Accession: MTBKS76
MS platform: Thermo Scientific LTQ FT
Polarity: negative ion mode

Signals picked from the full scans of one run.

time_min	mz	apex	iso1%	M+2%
23.69	415.162	2.0e3	24	-
23.69	637.129	1.6e3	-	-
23.69	350.099	1.5e3	-	-
23.69	500.215	1.3e3	-	-
23.69	931.225	1.1e3	-	-
23.69	764.273	9.6e2	-	-
23.74	473.168	1.8e3	-	-
23.74	911.249	8.4e2	-	-
23.78	365.183	1.1e3	-	-
23.78	164.951	8.0e2	-	-
23.83	658.043	1.1e3	-	-
23.83	429.177	7.6e2	-	-
23.87	741.264	9.2e2	-	-
23.92	855.258	5.1e3	43	-
23.92	961.235	2.2e3	-	-
23.92	777.241	1.6e3	-	-
23.97	1272.592	2.8e3	58	25
23.97	507.171	2.5e3	-	-
23.97	658.795	2.1e3	66	-
23.97	728.274	1.6e3	-	-
23.97	393.177	1.5e3	-	-
23.97	742.286	1.1e3	-	-
23.97	615.144	9.7e2	-	-
23.97	552.066	9.2e2	-	-
23.97	650.371	8.5e2	-	-
24.02	1380.470	2.4e3	-	-
24.02	613.148	1.8e3	-	-
24.02	221.963	1.5e3	-	-
24.02	1145.625	1.2e3	-	-
24.02	1240.399	1.1e3	-	-
24.02	521.189	1.0e3	-	-
24.06	1218.416	9.5e3	52	19
24.06	491.178	1.5e3	-	-
24.06	224.763	9.2e2	-	-
24.16	490.173	2.5e3	-	-
24.16	536.178	2.4e3	-	-
24.16	1350.459	1.5e3	68	-
24.16	771.237	9.3e2	-	-
24.20	727.247	5.2e3	-	-
24.20	162.954	3.4e3	-	-
